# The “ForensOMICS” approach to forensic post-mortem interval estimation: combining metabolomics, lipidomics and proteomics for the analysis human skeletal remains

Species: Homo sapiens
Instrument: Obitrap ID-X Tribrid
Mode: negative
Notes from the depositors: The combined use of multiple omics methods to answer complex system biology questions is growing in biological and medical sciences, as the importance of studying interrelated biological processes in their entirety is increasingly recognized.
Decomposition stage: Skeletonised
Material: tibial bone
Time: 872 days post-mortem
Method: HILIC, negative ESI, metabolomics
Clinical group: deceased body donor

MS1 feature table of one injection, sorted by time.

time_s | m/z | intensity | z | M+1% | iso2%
185 | 676.439 | 2.5e5 | - | - | -
185 | 725.428 | 1.8e5 | - | - | -
185 | 649.419 | 1.8e5 | - | - | -
185 | 554.380 | 1.6e5 | 1 | 41 | -
185 | 495.367 | 1.4e5 | 1 | 35 | -
185 | 416.281 | 1.1e5 | - | - | -
185 | 578.514 | 7.3e4 | - | - | -
185 | 650.366 | 6.5e4 | - | - | -
185 | 452.337 | 5.5e4 | - | - | -
185 | 591.291 | 4.7e4 | - | - | -
185 | 620.455 | 4.1e4 | - | - | -
186 | 481.388 | 2.3e5 | - | - | -
186 | 591.417 | 1.6e5 | - | - | -
186 | 711.412 | 1.3e5 | - | - | -
186 | 369.157 | 1.2e5 | - | - | -
186 | 531.439 | 7.4e4 | - | - | -
186 | 559.417 | 4.9e4 | - | - | -
186 | 388.297 | 4.5e4 | - | - | -
186 | 645.448 | 2.9e5 | 1 | 38 | -
186 | 464.313 | 1.6e5 | 1 | 36 | -
186 | 665.370 | 8.3e4 | - | - | -
186 | 721.419 | 8.2e4 | - | - | -
186 | 977.596 | 7.9e4 | - | - | -
186 | 885.679 | 5.1e4 | - | - | -
187 | 508.348 | 2.3e5 | - | - | -
187 | 675.390 | 1.2e5 | - | - | -
187 | 395.264 | 9.9e4 | - | - | -
187 | 726.430 | 9.8e4 | - | - | -
187 | 655.420 | 8.9e4 | - | - | -
187 | 633.340 | 6.9e4 | 1 | 52 | -
187 | 899.728 | 6.7e4 | - | - | -
187 | 443.373 | 5.9e4 | - | - | -
187 | 898.162 | 5.9e4 | - | - | -
187 | 642.376 | 4.4e4 | - | - | -
187 | 672.466 | 1.8e5 | - | - | -
187 | 805.173 | 1.7e5 | 1 | 74 | -
187 | 409.367 | 1.5e5 | - | - | -
187 | 967.567 | 1.3e5 | - | - | -
187 | 452.373 | 1.2e5 | - | - | -
187 | 994.586 | 1.1e5 | 1 | 67 | -
187 | 482.391 | 8.4e4 | - | - | -
187 | 578.383 | 8.3e4 | - | - | -
187 | 627.538 | 7.5e4 | - | - | -
187 | 561.302 | 7.2e4 | - | - | -
187 | 626.451 | 7.0e4 | - | - | -
187 | 731.474 | 6.6e4 | - | - | -
187 | 527.315 | 5.6e4 | - | - | -
187 | 688.391 | 5.4e4 | - | - | -
187 | 354.279 | 4.2e4 | - | - | -
188 | 584.431 | 2.1e5 | - | - | -
188 | 455.372 | 1.6e5 | 1 | 30 | -
188 | 881.170 | 1.4e5 | 1 | 81 | 79
188 | 506.456 | 1.4e5 | 1 | 44 | -
188 | 435.346 | 2.4e5 | - | - | -
189 | 369.299 | 2.3e5 | - | - | -
189 | 534.451 | 7.9e4 | - | - | -
189 | 889.708 | 5.0e4 | - | - | -
189 | 354.290 | 4.1e4 | - | - | -
190 | 676.477 | 3.1e5 | 1 | 28 | -
190 | 591.517 | 2.0e5 | - | - | -
190 | 691.387 | 1.6e5 | 1 | 57 | -
190 | 677.438 | 9.4e4 | - | - | -
190 | 653.472 | 7.0e4 | - | - | -
190 | 690.434 | 6.9e4 | - | - | -
190 | 789.407 | 5.9e4 | 1 | 81 | -
190 | 722.424 | 5.2e4 | - | - | -
190 | 717.405 | 4.6e4 | - | - | -
190 | 705.455 | 2.3e5 | 1 | 39 | -
190 | 591.533 | 9.7e4 | - | - | -
190 | 380.294 | 7.4e4 | - | - | -
190 | 398.326 | 7.4e4 | - | - | -
190 | 649.369 | 5.5e4 | - | - | -
190 | 425.337 | 4.9e4 | - | - | -
191 | 436.350 | 7.8e4 | - | - | -
191 | 593.297 | 7.1e4 | - | - | -
191 | 610.503 | 5.3e4 | - | - | -
191 | 598.599 | 5.0e4 | - | - | -
191 | 627.482 | 2.9e5 | 1 | 40 | -
192 | 479.355 | 8.3e4 | - | - | -
192 | 478.352 | 7.4e4 | - | - | -
192 | 481.401 | 5.9e4 | - | - | -
192 | 772.374 | 5.0e4 | - | - | -
193 | 648.452 | 4.1e4 | - | - | -
193 | 368.081 | 2.7e5 | - | - | -
193 | 643.454 | 1.2e5 | 1 | 47 | -
193 | 359.294 | 8.5e4 | - | - | -
193 | 583.413 | 4.3e4 | - | - | -
194 | 437.362 | 1.3e5 | - | - | -
194 | 747.577 | 5.3e4 | - | - | -
194 | 373.043 | 5.0e4 | - | - | -
194 | 417.285 | 4.2e4 | - | - | -
194 | 592.489 | 1.6e5 | - | - | -
194 | 432.383 | 9.0e4 | 1 | 33 | -
194 | 407.351 | 8.5e4 | - | - | -
194 | 853.654 | 4.9e4 | - | - | -
195 | 442.352 | 1.4e5 | 1 | 40 | -
195 | 638.461 | 7.6e4 | - | - | -
195 | 445.258 | 6.6e4 | - | - | -
195 | 370.159 | 4.6e4 | - | - | -
195 | 396.289 | 7.6e4 | - | - | -
195 | 459.343 | 7.4e4 | - | - | -
195 | 893.616 | 7.3e4 | - | - | -
195 | 432.323 | 7.1e4 | - | - | -
195 | 559.344 | 5.5e4 | - | - | -
195 | 579.425 | 5.5e4 | - | - | -
196 | 1115.867 | 9.1e4 | - | - | -
196 | 481.351 | 6.7e4 | - | - | -
196 | 653.433 | 6.3e4 | - | - | -
196 | 438.365 | 5.8e4 | - | - | -
196 | 639.354 | 4.6e4 | - | - | -
197 | 589.409 | 3.0e5 | - | - | -
197 | 597.586 | 3.0e5 | - | - | -
197 | 594.535 | 1.8e5 | - | - | -
197 | 594.524 | 1.3e5 | - | - | -
197 | 590.403 | 1.2e5 | - | - | -
197 | 598.598 | 1.1e5 | - | - | -
197 | 593.641 | 1.1e5 | - | - | -
197 | 507.349 | 7.9e4 | - | - | -
197 | 1173.948 | 7.4e4 | - | - | -
197 | 586.324 | 6.8e4 | - | - | -
197 | 997.789 | 5.4e4 | - | - | -
198 | 1161.944 | 2.6e5 | 1 | 76 | 36
198 | 713.427 | 2.1e5 | - | - | -
198 | 892.612 | 1.3e5 | - | - | -
198 | 593.653 | 1.2e5 | - | - | -
198 | 1169.948 | 1.2e5 | 1 | 94 | -
198 | 1116.870 | 8.2e4 | - | - | -
198 | 1040.839 | 7.8e4 | - | - | -
198 | 805.547 | 7.7e4 | - | - | -
198 | 859.408 | 6.7e4 | - | - | -
198 | 579.498 | 5.6e4 | - | - | -
198 | 787.409 | 5.1e4 | - | - | -
198 | 730.328 | 4.7e4 | - | - | -
198 | 700.476 | 4.6e4 | - | - | -
198 | 733.490 | 1.5e5 | 1 | 49 | -
198 | 791.421 | 1.1e5 | 1 | 52 | -
198 | 593.389 | 9.5e4 | - | - | -
198 | 677.434 | 8.8e4 | - | - | -
198 | 563.467 | 8.1e4 | - | - | -
198 | 530.369 | 7.1e4 | - | - | -
198 | 673.401 | 4.6e4 | - | - | -
198 | 852.632 | 4.1e4 | - | - | -
199 | 651.435 | 2.5e5 | 1 | 58 | -
199 | 723.434 | 1.5e5 | 1 | 62 | -
199 | 626.453 | 7.7e4 | - | - | -
199 | 542.368 | 1.0e5 | - | - | -
199 | 714.431 | 9.7e4 | - | - | -
199 | 354.279 | 9.6e4 | - | - | -
199 | 711.514 | 9.4e4 | 1 | 56 | -
199 | 593.564 | 8.6e4 | - | - | -
199 | 609.427 | 6.3e4 | - | - | -
199 | 606.320 | 5.6e4 | - | - | -
200 | 603.437 | 2.6e5 | 1 | 40 | -
200 | 515.349 | 2.1e5 | - | - | -
200 | 611.442 | 9.2e4 | - | - | -
200 | 429.323 | 8.9e4 | - | - | -
200 | 684.494 | 8.8e4 | - | - | -
200 | 482.331 | 4.8e4 | - | - | -
200 | 589.482 | 1.9e5 | - | - | -
200 | 676.549 | 1.2e5 | - | - | -
200 | 510.426 | 1.0e5 | - | - | -
200 | 439.282 | 1.0e5 | - | - | -
200 | 517.346 | 7.9e4 | - | - | -
200 | 1168.938 | 7.5e4 | - | - | -
200 | 1092.789 | 6.9e4 | - | - | -
200 | 469.400 | 6.7e4 | - | - | -
200 | 866.429 | 6.7e4 | - | - | -
201 | 468.313 | 2.8e5 | - | - | -
201 | 624.518 | 2.2e5 | 1 | 44 | -
201 | 385.192 | 2.0e5 | - | - | -
201 | 590.479 | 2.0e5 | - | - | -
201 | 899.731 | 1.6e5 | - | - | -
201 | 729.623 | 1.5e5 | - | - | -
201 | 636.518 | 1.2e5 | - | - | -
201 | 1039.835 | 9.6e4 | - | - | -
201 | 871.382 | 8.2e4 | - | - | -
201 | 888.698 | 7.5e4 | - | - | -
201 | 879.685 | 7.4e4 | - | - | -
201 | 375.256 | 7.3e4 | - | - | -
201 | 642.106 | 5.2e4 | - | - | -
201 | 494.151 | 4.3e4 | - | - | -
202 | 907.737 | 8.8e4 | 1 | 75 | -
202 | 411.382 | 8.5e4 | - | - | -
202 | 623.465 | 7.8e4 | - | - | -
202 | 1073.855 | 7.2e4 | - | - | -
202 | 449.361 | 7.0e4 | - | - | -
202 | 419.351 | 5.0e4 | - | - | -
202 | 380.294 | 4.7e4 | - | - | -
202 | 565.408 | 4.7e4 | - | - | -
202 | 594.656 | 4.2e4 | - | - | -
202 | 497.419 | 3.1e5 | - | - | -
202 | 558.414 | 1.7e5 | - | - | -
202 | 718.522 | 1.5e5 | - | - | -
202 | 539.430 | 1.4e5 | 1 | 34 | -
202 | 588.461 | 1.3e5 | - | - | -
202 | 740.602 | 1.3e5 | 1 | 62 | -
202 | 570.338 | 1.1e5 | - | - | -
202 | 805.620 | 9.7e4 | 1 | 47 | -
202 | 1167.932 | 9.7e4 | - | - | -
202 | 602.441 | 8.8e4 | - | - | -
